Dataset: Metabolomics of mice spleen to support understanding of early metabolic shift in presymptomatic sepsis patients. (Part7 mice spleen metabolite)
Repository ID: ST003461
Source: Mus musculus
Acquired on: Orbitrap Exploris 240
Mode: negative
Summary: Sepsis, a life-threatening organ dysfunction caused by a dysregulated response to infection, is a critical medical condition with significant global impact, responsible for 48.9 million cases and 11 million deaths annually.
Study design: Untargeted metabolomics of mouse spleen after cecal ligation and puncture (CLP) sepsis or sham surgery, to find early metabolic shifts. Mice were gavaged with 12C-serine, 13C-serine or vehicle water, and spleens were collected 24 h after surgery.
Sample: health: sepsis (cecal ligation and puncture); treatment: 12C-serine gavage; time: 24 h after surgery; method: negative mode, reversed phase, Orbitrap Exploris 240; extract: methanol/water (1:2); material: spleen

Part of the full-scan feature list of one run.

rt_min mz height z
1.60 257.879 4.4e4 -
1.60 313.889 4.0e4 -
1.60 178.884 3.9e4 -
1.60 177.912 3.9e4 -
1.62 125.018 4.2e4 -
1.63 329.008 5.1e4 -
1.64 257.914 7.2e4 -
1.65 129.936 2.5e5 -
1.65 173.926 9.7e4 -
1.65 144.923 9.1e4 -
1.65 85.947 8.0e4 -
1.65 119.908 6.2e4 -
1.65 199.805 6.2e4 -
1.65 101.934 3.8e4 -
1.65 329.900 3.7e4 -
1.67 257.819 8.3e4 -
1.67 255.822 8.1e4 -
1.67 317.937 7.7e4 -
1.67 533.222 7.4e4 -
1.67 319.934 6.4e4 -
1.68 219.845 1.9e5 -
1.68 221.842 1.2e5 -
1.68 281.960 3.8e4 -
1.70 161.850 1.8e5 -
1.70 219.863 1.5e5 -
1.70 123.902 1.4e5 -
1.72 209.834 1.8e5 -
1.72 187.874 1.5e5 -
1.72 189.871 1.1e5 -
1.72 146.046 8.1e4 -
1.72 270.911 8.0e4 -
1.72 265.890 7.3e4 -
1.72 283.856 6.2e4 -
1.72 210.879 5.4e4 -
1.72 272.908 4.9e4 -
1.72 265.851 4.2e4 -
1.72 230.843 3.9e4 -
1.72 309.856 3.6e4 -
1.73 280.940 5.1e4 -
1.74 338.859 4.8e4 -
1.75 336.859 1.4e5 -
1.75 494.790 6.2e4 -
1.75 463.794 4.5e4 1
1.75 98.907 4.4e4 -
1.76 155.874 2.3e5 -
1.76 201.136 2.1e5 -
1.76 157.872 1.6e5 -
1.76 511.793 1.2e5 -
1.76 326.830 5.4e4 -
1.76 207.976 4.9e4 -
1.76 498.785 4.2e4 -
1.76 461.795 4.0e4 1
1.78 153.913 1.3e5 -
1.78 465.787 1.0e5 1
1.78 252.916 7.9e4 -
1.78 169.907 5.7e4 -
1.78 185.093 5.5e4 -
1.78 242.888 5.3e4 -
1.78 656.715 5.2e4 1
1.78 251.913 4.4e4 -
1.78 261.942 3.8e4 -
1.79 102.949 2.8e5 -
1.79 307.856 1.2e5 -
1.79 344.866 7.3e4 -
1.79 102.934 6.6e4 -
1.79 352.854 6.1e4 -
1.79 375.037 6.0e4 -
1.79 205.936 3.7e4 -
1.80 163.941 2.0e5 -
1.80 101.941 1.4e5 -
1.80 239.903 1.4e5 -
1.80 223.902 1.1e5 -
1.80 133.907 9.7e4 -
1.80 213.873 9.1e4 -
1.80 293.885 8.9e4 -
1.80 148.879 8.6e4 -
1.80 248.904 8.5e4 -
1.80 275.919 7.9e4 -
1.80 303.913 7.9e4 -
1.80 91.912 7.8e4 -
1.80 220.909 5.5e4 -
1.80 315.864 4.4e4 -
1.80 159.894 3.7e4 -
1.81 143.935 1.1e5 -
1.81 162.893 6.2e4 -
1.81 125.899 5.0e4 -
1.81 342.087 4.3e4 -
1.81 748.398 4.0e4 -
1.82 228.993 5.5e4 -
1.82 251.115 5.2e4 -
1.82 299.919 4.4e4 -
1.84 400.055 2.9e5 -
1.84 446.061 2.7e5 -
1.84 419.933 2.5e5 1
1.84 270.010 2.5e5 -
1.84 328.982 2.2e5 -
1.84 226.996 1.6e5 -
1.84 251.974 1.6e5 -
1.84 240.937 1.4e5 -
1.84 232.931 1.1e5 -
1.84 582.866 1.1e5 1
1.84 307.000 1.1e5 -
1.84 374.987 1.1e5 -
1.84 252.962 1.0e5 -
1.84 242.934 9.9e4 -
1.84 318.953 9.5e4 -
1.84 188.941 8.9e4 -
1.84 258.999 8.7e4 -
1.84 273.972 7.6e4 -
1.84 158.908 7.5e4 -
1.84 407.016 7.4e4 -
1.84 173.009 7.0e4 -
1.84 373.927 6.9e4 -
1.84 103.920 6.5e4 -
1.84 213.918 6.1e4 -
1.84 277.984 5.7e4 -
1.84 242.015 5.5e4 -
1.84 278.910 5.4e4 -
1.84 232.041 5.1e4 -
1.84 407.933 5.0e4 -
1.84 378.929 4.9e4 -
1.84 203.890 4.7e4 -
1.84 185.947 4.0e4 -
1.84 268.014 3.8e4 -
1.84 319.028 3.6e4 -
1.85 276.913 5.6e4 -
1.85 160.893 5.1e4 -
1.86 276.139 1.8e5 -
1.87 180.973 1.1e5 -
1.87 134.988 9.9e4 -
1.87 159.869 4.3e4 -
1.87 212.882 3.7e4 -
1.88 334.838 4.5e4 -
1.88 453.786 4.3e4 -
1.88 156.895 3.7e4 -
1.90 173.093 2.1e5 -
1.90 302.021 1.1e5 -
1.90 331.962 6.2e4 -
1.90 350.975 4.2e4 -
1.90 325.974 4.0e4 -
1.92 303.029 1.6e5 -
1.92 136.910 1.2e5 -
1.92 305.029 1.2e5 -
1.92 291.992 1.1e5 -
1.92 339.838 7.5e4 -
1.92 293.000 7.1e4 -
1.92 307.025 4.2e4 -
1.92 286.026 4.0e4 -
1.93 102.949 2.8e5 -
1.93 126.881 1.6e5 -
1.93 164.836 1.1e5 -
1.93 128.878 9.8e4 -
1.93 172.868 9.4e4 -
1.93 256.955 9.3e4 -
1.93 187.861 8.9e4 -
1.93 183.848 8.4e4 -
1.93 189.858 6.2e4 -
1.93 182.897 4.7e4 -
1.93 138.907 4.6e4 -
1.93 248.887 4.6e4 -
1.93 153.900 4.5e4 -
1.93 193.877 3.6e4 -
1.94 229.874 2.3e5 -
1.94 136.863 1.5e5 -
1.94 170.871 1.4e5 -
1.94 180.900 1.4e5 -
1.94 170.833 8.2e4 -
1.94 272.958 7.4e4 -
1.94 238.858 7.0e4 -
1.94 304.984 6.9e4 -
1.94 258.978 5.8e4 -
1.94 128.035 5.7e4 -
1.94 185.845 5.4e4 -
1.94 305.992 4.6e4 -
1.94 197.890 4.5e4 -
1.95 231.871 8.3e4 -
1.95 178.018 6.5e4 -
1.95 168.836 5.6e4 -
1.95 171.077 4.8e4 -
1.95 267.848 4.0e4 -
1.96 219.845 2.2e5 -
1.96 221.842 1.6e5 -
1.96 244.167 1.3e5 -
1.96 197.808 1.2e5 -
1.96 246.965 4.7e4 -
1.97 274.141 2.8e5 -
1.97 275.880 4.2e4 -
1.98 353.913 6.4e4 -
1.98 321.930 6.3e4 -
1.98 355.910 6.0e4 -
1.98 203.067 5.8e4 -
1.98 340.943 5.2e4 -
1.98 274.105 4.9e4 -
1.98 315.941 4.0e4 -
1.98 496.790 4.0e4 -
1.98 201.088 3.7e4 -
2.00 195.811 9.9e4 -
2.00 255.822 9.1e4 -
2.00 395.953 5.0e4 -
2.00 270.157 4.7e4 -
2.00 240.872 4.5e4 -
2.00 172.830 4.4e4 -
2.00 285.853 4.4e4 -
2.01 257.819 8.8e4 -
2.01 265.851 5.4e4 -
2.02 102.949 2.5e5 -
2.03 100.934 2.6e5 -
2.03 129.936 2.6e5 -
2.03 163.847 2.4e5 -
2.03 209.834 2.2e5 -
2.03 161.850 2.1e5 -
2.03 219.863 1.9e5 -
2.03 199.899 1.6e5 -
2.03 129.867 1.5e5 -
2.03 189.871 1.3e5 -
2.03 179.936 1.2e5 -
2.03 238.875 1.2e5 -
2.03 293.885 1.0e5 -
2.03 144.923 9.5e4 -
2.03 265.890 9.4e4 -
2.03 143.884 8.1e4 -
2.03 228.846 7.5e4 -
2.03 165.844 7.2e4 -
2.03 303.913 7.0e4 -
2.03 119.908 6.6e4 -
2.03 275.919 6.3e4 -
2.03 210.879 6.1e4 -
2.03 283.856 6.1e4 -
2.03 252.916 6.1e4 -
2.03 656.715 5.6e4 1
2.03 171.879 4.1e4 -
2.03 155.910 4.1e4 -
2.03 295.882 3.8e4 -
2.05 187.874 1.9e5 -
2.05 213.873 1.0e5 -
2.05 123.878 8.8e4 -
2.05 221.947 6.0e4 -
2.05 242.887 5.4e4 -
2.05 145.881 5.3e4 -
2.05 141.913 4.6e4 -
2.05 157.863 4.1e4 -
2.05 211.918 4.1e4 -
2.05 177.845 4.0e4 -
2.05 136.902 3.8e4 -
2.07 249.055 7.0e4 -
2.08 174.041 2.4e5 -
2.08 201.957 1.7e5 -
2.08 99.926 6.3e4 -
2.10 215.886 2.2e5 -
2.10 227.937 1.8e5 -
2.10 223.918 1.7e5 -
2.10 187.978 1.5e5 -
2.10 229.952 1.3e5 -
2.10 233.947 1.3e5 -
2.10 420.916 1.2e5 -
2.10 256.911 8.5e4 -
2.10 169.899 8.4e4 -
2.10 183.947 7.5e4 -
2.10 157.968 7.2e4 -
2.10 267.944 6.0e4 -
2.10 185.963 5.9e4 -
2.10 410.888 5.4e4 -
2.10 196.957 5.0e4 -
2.10 261.910 4.9e4 -
2.10 172.947 4.9e4 -
2.10 273.901 4.4e4 -
2.11 178.920 2.9e5 -
2.11 346.880 1.9e5 1
2.11 186.046 1.6e5 -
2.11 232.976 1.3e5 -
2.11 188.949 1.3e5 -
2.11 262.909 1.3e5 -
2.11 229.972 1.2e5 -
2.11 377.897 1.1e5 -
2.11 268.978 1.0e5 -
2.11 259.910 9.6e4 -
2.11 180.917 9.2e4 -
2.11 144.959 8.7e4 -
2.11 334.880 8.5e4 -
2.11 332.900 8.2e4 -
2.11 392.885 7.3e4 -
2.11 179.928 7.0e4 -
2.11 115.021 6.4e4 -
2.11 264.912 6.0e4 -
2.11 225.915 5.8e4 -
2.11 367.869 5.8e4 -
2.11 203.014 5.6e4 -
2.11 464.943 5.0e4 -
2.11 214.897 4.8e4 -
2.11 535.830 4.7e4 -
2.11 258.909 4.6e4 -
2.11 143.952 4.2e4 -
2.12 260.909 8.7e4 -
2.12 189.957 5.2e4 -
2.12 537.808 4.4e4 -
2.12 331.024 4.4e4 -
2.12 204.993 3.7e4 -
2.13 262.087 6.5e4 -
2.13 379.877 6.0e4 -
2.13 422.896 5.3e4 -
2.13 412.867 3.8e4 -
2.14 100.934 2.8e5 -
2.14 221.947 4.2e4 -
2.16 261.073 3.9e4 -
2.17 389.053 4.5e4 -
2.17 369.848 4.4e4 -
2.17 210.884 3.8e4 -
2.18 136.863 1.6e5 -
2.18 183.848 5.6e4 -
2.18 228.099 5.6e4 -
2.18 326.830 5.3e4 -
2.18 187.109 4.1e4 -
2.19 102.949 2.7e5 -
2.20 319.045 5.8e4 -
2.20 306.008 4.2e4 -
2.22 362.042 2.5e5 1
2.22 173.093 1.6e5 -
2.22 317.044 7.2e4 -
2.22 316.036 6.3e4 -
2.26 405.975 3.8e4 -
2.29 102.949 2.4e5 -
2.29 463.793 5.8e4 -
2.29 315.864 3.8e4 -
2.30 191.020 5.9e4 -
2.34 148.044 2.9e5 -
2.34 155.874 2.8e5 -
2.34 282.937 2.4e5 -
2.34 348.859 2.3e5 -
2.34 304.869 2.2e5 1
2.34 157.872 1.8e5 -
2.34 293.975 1.8e5 -
2.34 360.953 1.7e5 -
2.34 451.905 1.7e5 -
2.34 248.976 1.3e5 -
2.34 614.839 1.3e5 1
2.34 274.906 1.1e5 -
2.34 284.934 9.9e4 -
2.34 406.959 9.5e4 -
2.34 232.931 9.4e4 -
2.34 274.859 8.7e4 1
2.34 301.982 7.7e4 -
2.34 338.971 7.7e4 -
2.34 238.948 7.0e4 -
2.34 310.882 6.5e4 -
2.34 350.925 5.9e4 -
2.34 290.971 5.8e4 -
2.34 308.885 5.2e4 -
2.34 213.918 5.1e4 -
2.34 410.902 5.0e4 -
2.34 439.904 4.5e4 -
2.34 183.848 4.4e4 -
2.34 159.869 4.1e4 -
2.34 294.962 4.1e4 -
2.34 309.956 4.0e4 -
2.35 272.909 1.4e5 -
2.35 283.946 8.6e4 -
2.35 187.861 5.6e4 -
2.35 305.944 5.0e4 -
2.35 229.937 4.7e4 -
2.35 157.931 4.0e4 -
2.36 133.907 1.2e5 -
2.36 170.833 6.4e4 -
2.37 129.936 2.7e5 -
2.37 125.899 6.0e4 -
2.37 119.908 6.0e4 -
2.37 216.871 4.4e4 -
2.41 173.926 1.1e5 -
2.41 144.923 9.7e4 -
2.41 85.947 8.9e4 -
2.41 102.934 8.0e4 -
2.41 235.076 6.0e4 -
2.46 179.981 4.3e4 -
2.47 136.910 1.5e5 -
2.47 126.881 1.4e5 -
2.47 339.838 5.3e4 -
2.47 185.845 4.7e4 -
2.47 334.838 4.5e4 -
2.47 153.900 4.4e4 -
2.48 160.842 2.8e5 1
2.48 256.955 8.9e4 -
2.48 128.878 8.6e4 -
2.48 187.861 7.1e4 -
2.48 183.848 6.6e4 -
2.48 189.858 5.1e4 -
2.48 238.858 4.2e4 -
2.48 248.887 3.7e4 -
2.49 164.836 9.4e4 -
2.49 257.819 7.5e4 -
2.49 344.866 6.5e4 -
2.49 359.996 5.5e4 -
2.49 265.851 5.1e4 -
2.49 403.105 4.8e4 -
2.49 275.880 4.6e4 -
2.49 358.988 4.5e4 -
2.49 197.890 4.3e4 -
2.49 358.107 4.3e4 -
2.50 111.020 2.7e5 1
2.50 229.874 2.2e5 -
2.50 219.845 2.2e5 -
2.50 221.842 1.5e5 -
